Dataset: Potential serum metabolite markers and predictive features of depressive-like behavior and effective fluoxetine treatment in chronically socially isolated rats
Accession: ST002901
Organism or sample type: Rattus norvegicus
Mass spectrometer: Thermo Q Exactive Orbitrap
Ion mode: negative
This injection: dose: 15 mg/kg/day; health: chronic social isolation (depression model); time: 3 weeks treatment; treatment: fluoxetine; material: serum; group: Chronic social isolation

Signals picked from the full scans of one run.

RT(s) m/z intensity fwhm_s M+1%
254 119.0315 2.4e4 13 -
254 674.3219 2.2e4 20 -
254 303.0527 1.9e4 33 -
254 201.0230 1.7e4 33 -
254 381.0999 1.7e4 13 -
254 391.2252 1.4e4 16 -
254 339.1997 1.4e4 29 -
254 154.9972 1.3e4 17 -
254 191.9947 1.3e4 23 -
254 112.0178 1.2e4 36 -
254 318.0632 1.1e4 16 -
254 110.0009 1.0e4 49 -
258 512.2682 1.3e5 20 29
258 273.0422 1.0e5 33 14
258 166.0518 5.4e4 36 -
258 173.9874 2.5e4 13 -
258 272.0460 2.4e4 36 -
258 84.9911 2.3e4 33 -
258 161.0272 2.0e4 36 -
258 197.0073 1.6e4 17 -
258 269.9474 1.4e4 20 -
258 251.0037 9.6e3 26 -
258 173.0466 9.5e3 33 -
261 142.0520 7.0e4 20 -
261 145.0782 5.2e4 20 -
261 231.0988 3.3e4 23 -
261 251.0861 2.0e4 13 -
261 278.9984 1.8e4 26 -
261 373.0386 1.3e4 16 -
264 155.0030 8.9e4 20 -
264 140.0113 7.3e4 13 -
264 716.2788 5.7e4 13 -
264 249.0629 5.6e4 13 -
264 405.2129 4.2e4 26 -
264 175.0175 3.4e4 16 -
264 218.9971 3.1e4 16 -
264 398.1009 2.0e4 20 -
267 227.9976 2.6e5 20 -
267 157.0152 1.6e5 52 7
267 711.2997 1.5e5 17 35
267 390.0678 1.5e5 17 -
267 503.1037 6.8e4 17 -
267 297.1189 5.0e4 13 -
267 363.0489 4.8e4 17 -
267 410.0165 4.6e4 10 -
267 545.0598 3.8e4 13 -
267 451.9725 3.6e4 13 -
267 377.1451 3.0e4 13 -
267 425.0896 2.1e4 13 -
267 886.5525 1.7e4 42 -
271 335.1347 1.1e5 23 -
271 176.0572 9.7e4 20 -
271 303.0179 8.9e4 20 -
271 429.9906 6.9e4 13 -
271 246.0076 5.7e4 17 -
271 225.9855 5.3e4 20 -
271 151.0410 5.3e4 20 -
271 581.3321 4.4e4 16 -
271 175.0332 4.2e4 43 -
271 441.0065 3.7e4 16 -
271 87.0119 3.0e4 39 -
271 269.9607 2.8e4 13 -
271 253.0927 2.6e4 52 -
271 447.1146 1.5e4 13 -
274 134.8959 2.6e5 23 -
274 548.1444 6.8e4 20 -
274 209.0674 5.9e4 39 -
274 279.9894 4.5e4 26 -
274 448.9894 2.7e4 29 -
274 229.0486 2.1e4 13 -
277 105.0204 5.1e5 20 -
277 79.9556 7.9e4 23 -
277 205.0722 4.3e4 59 -
277 389.0657 3.7e4 20 -
277 409.0233 3.0e4 26 -
277 77.0391 2.9e4 20 -
277 80.9640 2.5e4 36 -
277 164.8370 2.4e4 26 -
277 89.0073 2.0e4 78 -
281 132.0466 4.3e5 20 -
281 79.9569 2.7e5 20 -
281 80.9655 1.0e5 20 -
281 160.8429 7.7e4 20 -
281 162.8401 6.7e4 23 -
281 718.5200 4.7e4 26 -
281 125.9301 4.4e4 101 -
281 398.9359 2.6e4 20 -
281 329.9683 2.2e4 30 -
281 274.9500 1.9e4 89 -
281 113.0006 1.9e4 91 -
281 179.8833 1.9e4 20 -
281 309.9694 1.6e4 16 -
284 442.0382 5.7e5 20 19
284 388.0343 5.7e5 23 15
284 212.0136 5.6e5 20 -
284 229.9765 3.5e5 20 -
284 496.2736 1.9e5 39 31
284 638.0220 1.6e5 20 36
284 211.9863 1.3e5 16 -
284 345.0551 8.1e4 20 -
